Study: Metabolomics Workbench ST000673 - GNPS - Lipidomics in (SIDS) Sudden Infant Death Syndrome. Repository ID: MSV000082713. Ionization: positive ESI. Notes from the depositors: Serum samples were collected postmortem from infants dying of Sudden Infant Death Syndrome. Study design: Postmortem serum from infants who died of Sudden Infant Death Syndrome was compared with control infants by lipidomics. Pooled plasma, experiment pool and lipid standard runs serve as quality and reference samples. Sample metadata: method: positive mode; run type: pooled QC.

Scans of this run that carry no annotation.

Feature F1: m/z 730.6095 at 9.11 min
(175.1447,3)
(184.0709,6)
(243.2079,5)
(259.2431,3)
(367.3376,8)
(369.3530,100)
(695.5727,10)
(695.6044,4)
(715.5757,14)
(730.6006,27)

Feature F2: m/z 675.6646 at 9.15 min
(360.3526,33)
(640.6277,100)
(658.6375,3)
(675.6652,12)

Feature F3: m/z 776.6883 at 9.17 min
(88.1137,50)
(184.0730,38)
(360.3510,13)
(577.5267,12)
(587.4915,13)
(591.3608,33)
(640.6256,100)
(675.6694,15)
(741.5952,40)
(759.6226,21)

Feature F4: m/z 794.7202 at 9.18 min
(74.0980,8)
(75.1000,2)
(102.1273,6)
(132.1371,2)
(184.0726,12)
(696.5826,2)
(734.5614,3)
(756.6099,2)
(777.5780,2)
(794.7115,100)

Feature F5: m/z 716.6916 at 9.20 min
(59.0637,30)
(601.5137,1)
(716.6913,100)

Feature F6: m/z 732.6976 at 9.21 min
(74.0985,9)
(88.1134,8)
(184.0738,16)
(185.0750,2)
(337.2396,2)
(369.3501,2)
(547.3330,8)
(696.5700,2)
(696.6070,2)
(732.7062,100)

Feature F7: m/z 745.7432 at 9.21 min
(88.0768,5)
(88.1135,52)
(184.0746,1)
(745.7396,100)

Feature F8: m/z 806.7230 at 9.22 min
(88.1137,26)
(184.0729,8)
(519.4409,2)
(547.4747,7)
(549.4906,2)
(575.4991,17)
(603.5336,6)
(702.5984,5)
(789.6594,2)
(806.7183,100)

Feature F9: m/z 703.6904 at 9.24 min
(184.0736,44)
(481.4284,4)
(503.4057,5)
(509.4652,4)
(640.6166,3)
(703.6981,100)

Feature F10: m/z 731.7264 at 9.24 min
(74.0984,22)
(88.1097,2)
(184.0724,30)
(362.2853,1)
(713.7202,2)
(714.5915,1)
(714.6216,4)
(714.6669,1)
(731.7262,100)

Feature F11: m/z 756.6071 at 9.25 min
(100.1141,1)
(184.0723,1)
(337.2392,19)
(355.2518,1)
(397.2908,2)
(416.3165,1)
(636.5359,1)
(696.5787,29)
(697.4661,2)
(756.6038,100)

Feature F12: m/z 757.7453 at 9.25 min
(83.0865,3)
(100.1135,29)
(184.0731,1)
(337.2401,4)
(338.2439,5)
(636.5378,1)
(695.3475,1)
(696.5698,1)
(697.5864,14)
(757.7413,100)

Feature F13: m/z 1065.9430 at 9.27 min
(149.0236,16)
(167.0350,6)
(261.1447,6)
(279.1552,11)
(391.2847,100)
(408.3114,4)
(640.6263,93)
(675.6531,11)
(767.6168,4)
(1048.8531,16)

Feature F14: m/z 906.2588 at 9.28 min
(184.0732,2)
(221.0845,4)
(281.0510,4)
(341.0178,6)
(355.0702,13)
(415.0370,1)
(429.0889,21)
(503.1077,2)
(889.2269,1)
(906.2587,100)

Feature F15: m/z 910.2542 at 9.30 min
(355.0667,3)
(356.0672,3)
(357.0680,4)
(429.0856,3)
(431.0867,6)
(432.0854,3)
(433.0858,3)
(598.4920,3)
(599.4987,3)
(910.2513,100)

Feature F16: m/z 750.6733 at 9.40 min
(88.1132,14)
(451.3772,4)
(453.3928,7)
(477.3980,2)
(491.4124,2)
(493.4254,8)
(521.4564,3)
(533.4581,3)
(561.4866,4)
(750.6705,100)

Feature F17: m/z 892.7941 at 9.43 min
(575.5015,43)
(577.5175,36)
(593.5067,5)
(601.5173,38)
(603.5323,22)
(619.5161,3)
(839.7489,5)
(857.7559,68)
(875.7590,9)
(892.7895,100)

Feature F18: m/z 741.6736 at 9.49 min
(440.3819,12)
(441.3833,19)
(442.3875,10)
(467.4019,8)
(468.4040,6)
(522.4587,8)
(523.4617,18)
(524.4635,19)
(580.5309,8)
(741.6700,100)

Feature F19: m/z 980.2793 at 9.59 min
(221.0831,3)
(281.0506,7)
(341.0159,4)
(355.0702,7)
(415.0359,2)
(429.0884,11)
(503.1079,8)
(655.4918,2)
(963.7278,19)
(980.2755,100)

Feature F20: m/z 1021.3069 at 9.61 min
(59.0642,4)
(819.6440,1)
(821.6655,6)
(822.6400,2)
(926.5416,1)
(959.5681,1)
(1002.8700,3)
(1003.8588,1)
(1003.8814,3)
(1021.2971,100)

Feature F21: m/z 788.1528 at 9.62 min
(184.0737,100)
(185.0744,10)
(467.4172,4)

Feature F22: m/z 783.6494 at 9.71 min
(59.0636,4)
(60.0847,1)
(184.0736,10)
(185.0757,1)
(467.4094,2)
(495.4406,3)
(523.4736,2)
(583.4696,1)
(724.5084,1)
(783.6470,100)

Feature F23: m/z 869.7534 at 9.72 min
(523.4627,9)
(571.4721,51)
(572.4755,100)
(573.4890,46)
(574.4916,89)
(597.4883,37)
(598.4921,87)
(600.5050,19)
(834.7064,12)
(852.7151,98)

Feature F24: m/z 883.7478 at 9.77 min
(59.0633,4)
(184.0734,2)
(626.5206,1)
(771.6430,1)
(782.5853,1)
(796.6291,1)
(798.6675,10)
(823.6182,1)
(847.6353,1)
(883.7447,100)

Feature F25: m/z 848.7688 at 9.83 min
(74.0986,14)
(184.0728,1)
(521.4481,1)
(544.4459,1)
(567.4440,1)
(761.5857,6)
(830.7176,1)
(831.7881,1)
(848.7664,100)

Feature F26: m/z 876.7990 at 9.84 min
(60.0854,1)
(74.0988,2)
(100.1142,1)
(101.1123,1)
(102.1294,33)
(184.0736,1)
(761.5824,1)
(789.6142,3)
(876.7972,100)

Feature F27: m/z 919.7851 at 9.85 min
(573.4880,61)
(574.4912,100)
(597.4896,15)
(598.4913,32)
(620.5337,9)
(622.4929,13)
(624.5062,16)
(646.4931,19)
(648.5057,13)
(902.7310,45)

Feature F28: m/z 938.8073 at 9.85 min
(88.1135,14)
(601.5162,2)
(603.5359,13)
(617.5160,2)
(623.5025,2)
(625.5156,6)
(627.5326,8)
(851.7045,2)
(921.7504,4)
(938.8035,100)

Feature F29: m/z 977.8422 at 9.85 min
(100.1144,5)
(101.1124,2)
(102.1312,1)
(177.0109,2)
(519.4379,4)
(818.7119,5)
(819.7056,3)
(819.7556,3)
(823.6840,18)
(977.8300,100)

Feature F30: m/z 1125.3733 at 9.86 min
(88.1127,25)
(89.1218,1)
(219.1699,2)
(324.3360,3)
(823.6474,16)
(824.6855,2)
(949.7387,6)
(1065.6245,6)
(1125.3770,100)

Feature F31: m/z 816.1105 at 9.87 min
(125.0000,5)
(184.0729,100)
(495.4424,5)
(517.4253,6)
(519.4357,9)
(521.4597,5)
(577.5132,17)
(599.5142,6)
(797.6806,4)
(799.6890,7)

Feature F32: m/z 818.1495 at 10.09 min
(184.0716,32)
(519.4382,77)
(521.4549,100)
(545.4614,17)
(551.4963,11)
(573.4846,12)
(575.5025,22)
(577.5129,23)
(579.5438,11)
(601.5134,88)

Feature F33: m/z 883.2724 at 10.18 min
(578.8242,18)
(599.5030,13)
(600.4998,19)
(600.5220,12)
(601.5123,18)
(610.8754,23)
(612.8990,22)
(782.5800,23)
(877.7291,56)
(883.2730,100)

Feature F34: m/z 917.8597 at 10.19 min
(88.1135,46)
(89.1176,5)
(601.5134,4)
(603.5305,3)
(604.5411,8)
(605.5515,47)
(606.5527,100)
(616.5118,5)
(830.6758,4)
(900.7742,27)

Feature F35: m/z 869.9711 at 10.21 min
(88.1120,10)
(89.1131,6)
(184.0729,59)
(221.0554,10)
(552.4860,63)
(574.4961,48)
(600.5056,16)
(782.5663,90)
(782.5905,100)
(852.7079,39)

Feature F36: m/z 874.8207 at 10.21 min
(574.4926,36)
(575.4976,57)
(576.5062,100)
(577.5112,80)
(578.5228,42)
(579.5256,44)
(599.5036,17)
(600.5068,62)
(601.5106,74)
(857.7500,69)

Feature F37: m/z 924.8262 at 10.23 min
(577.5182,30)
(578.5229,66)
(579.5259,58)
(599.5037,44)
(601.5190,59)
(625.5183,74)
(627.5345,98)
(650.5223,16)
(651.5269,21)
(907.7728,100)

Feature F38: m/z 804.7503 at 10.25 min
(184.0756,4)
(505.4610,30)
(507.4751,91)
(519.4382,19)
(521.4582,4)
(559.5142,5)
(561.5240,4)
(587.5374,100)
(601.5184,4)
(787.7167,32)

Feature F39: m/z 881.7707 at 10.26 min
(102.1287,29)
(103.1308,4)
(339.2929,1)
(577.5282,2)
(597.4888,2)
(599.4829,1)
(599.5060,4)
(603.5333,1)
(863.7436,2)
(881.7606,100)

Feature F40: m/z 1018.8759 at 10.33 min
(88.1133,12)
(549.4843,5)
(552.5207,3)
(576.5231,2)
(603.5338,3)
(854.7382,2)
(958.6858,7)
(958.7415,10)
(1001.7013,31)
(1018.8791,100)

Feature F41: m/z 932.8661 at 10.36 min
(74.0988,4)
(75.1008,1)
(102.1284,19)
(648.5050,1)
(649.5131,1)
(932.8586,100)

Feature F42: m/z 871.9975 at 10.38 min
(550.5176,33)
(572.5782,100)
(574.4918,70)
(576.4953,17)
(598.6057,17)
(601.5099,17)
(784.5809,20)
(784.6014,92)
(854.7244,75)
(854.8276,20)

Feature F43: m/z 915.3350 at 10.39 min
(609.8671,7)
(610.8727,56)
(611.8795,61)
(612.8855,40)
(613.8917,17)
(614.8937,2)
(915.3319,100)

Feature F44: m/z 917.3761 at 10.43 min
(611.8788,10)
(612.8849,100)
(613.8911,65)
(614.8936,6)

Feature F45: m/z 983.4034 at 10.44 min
(74.1006,4)
(83.0861,2)
(88.1154,21)
(100.1137,19)
(983.4072,100)

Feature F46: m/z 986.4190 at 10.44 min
(88.1141,12)
(102.1282,13)
(103.0904,1)
(103.1319,3)
(116.1449,3)
(601.5289,1)
(903.1038,1)
(986.4156,100)

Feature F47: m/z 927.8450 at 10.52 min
(578.5229,31)
(603.5346,22)
(604.5366,40)
(605.5500,39)
(606.5529,100)
(626.5222,37)
(627.5344,32)
(628.5373,68)
(654.5511,38)
(910.7926,77)

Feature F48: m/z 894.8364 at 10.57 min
(88.1125,10)
(577.3812,4)
(577.5042,4)
(623.4970,12)
(807.5885,13)
(829.6509,7)
(829.6761,4)
(859.7118,9)
(877.8912,8)
(894.8459,100)

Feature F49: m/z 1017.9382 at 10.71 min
(102.1281,1)
(183.0792,1)
(369.3511,37)
(716.6175,1)
(859.7680,2)
(883.7734,2)
(935.8147,2)
(957.7504,4)
(959.7983,5)
(1017.9390,100)

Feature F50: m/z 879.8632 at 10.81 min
(577.5197,51)
(578.5228,90)
(579.5349,56)
(580.5380,100)
(605.5507,38)
(606.5540,78)
(608.5698,3)
(662.6162,2)
(862.7938,3)

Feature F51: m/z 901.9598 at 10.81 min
(578.5231,5)
(580.5339,5)
(600.5102,7)
(601.5173,43)
(602.5207,100)
(602.6212,19)
(603.5372,24)
(604.5380,60)
(606.5514,4)
(884.7806,25)

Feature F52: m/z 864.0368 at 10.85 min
(563.5390,52)
(564.5439,100)
(577.5201,10)
(578.5234,18)
(589.5554,27)
(590.5593,62)
(604.5320,3)
(846.7982,24)

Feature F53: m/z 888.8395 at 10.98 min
(565.5516,3)
(587.5392,20)
(589.5551,84)
(591.5704,59)
(593.5850,4)
(601.5193,12)
(603.5338,10)
(615.5712,5)
(871.8058,22)
(888.8312,100)

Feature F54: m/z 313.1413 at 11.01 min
(88.1112,6)
(91.0559,80)
(102.1292,8)
(116.1442,4)
(149.0228,100)
(185.1233,5)
(205.0858,39)
(239.0718,9)
(271.9337,8)
(313.1440,76)

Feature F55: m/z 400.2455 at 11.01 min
(74.0964,6)
(88.1139,100)
(271.1497,11)
(383.2882,3)
(383.3476,6)
(383.3694,17)
(400.2470,51)

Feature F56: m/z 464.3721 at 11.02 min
(74.0983,79)
(88.1138,11)
(102.1295,3)
(343.0204,19)
(429.3589,4)
(431.0667,5)
(447.1188,6)
(447.2045,3)
(447.3149,3)
(464.3696,100)

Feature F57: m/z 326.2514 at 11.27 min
(88.1133,100)
(181.0169,5)
(224.9894,5)
(265.9617,6)
(265.9889,11)
(266.9878,8)
(291.2126,9)
(309.1517,10)
(309.1929,6)
(309.2260,32)

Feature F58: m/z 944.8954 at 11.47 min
(369.3567,1)
(575.5029,3)
(601.5184,10)
(645.6177,42)
(647.6330,47)
(671.6373,10)
(673.6464,3)
(927.8689,13)
(941.8560,2)
(944.8901,100)

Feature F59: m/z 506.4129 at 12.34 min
(74.0990,2)
(88.1133,15)
(116.1437,100)

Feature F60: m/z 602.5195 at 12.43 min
(88.0773,2)
(88.1134,100)
(89.0613,3)
(133.0861,4)
(178.1184,3)
(415.2481,6)
(416.2524,11)
(417.2608,15)
(525.2272,4)
(585.4478,4)

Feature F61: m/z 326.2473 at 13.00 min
(88.1134,84)
(89.1171,4)
(102.1294,5)
(181.0162,6)
(239.1469,7)
(265.9877,9)
(266.9850,4)
(309.1783,5)
(309.2275,28)
(326.2485,100)

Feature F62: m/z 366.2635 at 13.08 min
(88.1134,63)
(201.0465,10)
(223.1073,3)
(263.0195,2)
(279.0935,100)
(331.2580,4)
(349.1991,2)
(366.2636,15)

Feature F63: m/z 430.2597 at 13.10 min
(88.1137,88)
(102.1290,42)
(165.0924,11)
(342.0186,5)
(345.0027,6)
(384.3346,11)
(395.2931,7)
(413.3020,9)
(413.3620,7)
(430.2576,100)

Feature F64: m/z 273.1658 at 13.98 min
(59.0635,3)
(88.1131,11)
(186.1288,3)
(213.0132,4)
(214.1420,3)
(231.1322,3)
(256.1548,4)
(256.2350,3)
(256.2637,31)
(273.1672,100)

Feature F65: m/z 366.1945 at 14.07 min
(88.1130,56)
(201.0450,11)
(223.1064,3)
(279.0934,100)
(282.1793,3)
(324.1910,2)
(331.2515,3)
(349.2489,3)
(366.1996,33)

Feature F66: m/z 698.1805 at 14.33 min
(521.1396,11)
(594.1682,17)
(638.1566,100)
(656.1711,9)
(698.1801,53)

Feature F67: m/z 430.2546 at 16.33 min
(88.1133,66)
(102.1285,29)
(165.0905,7)
(166.0939,3)
(311.2961,3)
(384.3327,15)
(395.2898,6)
(413.2658,3)
(413.3039,8)
(430.2578,100)

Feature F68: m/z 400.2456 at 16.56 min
(74.0985,3)
(88.1133,100)
(271.1530,6)
(382.3228,4)
(383.2280,3)
(383.2792,7)
(400.2499,57)

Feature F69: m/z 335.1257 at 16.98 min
(88.1133,11)
(105.0307,1)
(116.1443,6)
(133.9802,1)
(149.0228,5)
(205.9168,2)
(256.9641,2)
(290.8963,2)
(293.1988,1)
(335.1251,100)

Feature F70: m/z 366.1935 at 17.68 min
(88.1133,53)
(201.0466,11)
(223.1081,3)
(279.0935,100)
(324.1903,2)
(331.2553,4)

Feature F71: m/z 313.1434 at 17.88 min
(91.0554,78)
(121.0306,3)
(149.0230,100)
(164.9201,5)
(171.1099,2)
(205.0871,25)
(212.0837,2)
(239.0716,7)
(296.1902,2)
(313.1446,69)

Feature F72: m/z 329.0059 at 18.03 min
(98.9855,90)
(174.9922,36)
(176.9879,27)
(186.1128,6)
(251.0047,22)
(252.9953,44)
(312.1593,8)
(312.2947,6)
(312.3303,6)
(329.0060,100)

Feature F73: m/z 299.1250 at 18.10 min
(96.9508,16)
(130.9379,81)
(153.0156,12)
(187.0002,100)
(216.9546,7)
(219.0204,7)
(243.0645,36)
(245.2323,6)
(282.1368,7)
(299.1271,52)

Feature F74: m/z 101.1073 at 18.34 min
(54.0443,1)
(55.0592,5)
(56.0592,3)
(56.0673,1)
(59.0638,39)
(59.0865,1)
(60.0476,7)
(83.0911,1)
(84.0913,10)
(101.1091,100)

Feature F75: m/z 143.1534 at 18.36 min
(59.0636,16)
(60.0479,4)
(82.9984,1)
(84.0825,12)
(101.0354,1)
(101.0742,1)
(101.1085,21)
(102.0928,10)
(126.0935,1)
(143.1544,100)

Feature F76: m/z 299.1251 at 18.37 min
(96.9503,15)
(130.9374,73)
(156.1035,10)
(187.0008,87)
(216.9502,22)
(226.1524,5)
(243.0642,36)
(257.9698,12)
(282.1259,6)
(299.1282,100)

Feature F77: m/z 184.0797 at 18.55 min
(82.9993,100)
(84.0821,19)
(101.0090,54)
(101.1085,23)
(101.9509,5)
(124.0249,57)
(142.0975,5)
(143.0185,16)
(143.0553,43)
(184.0820,30)
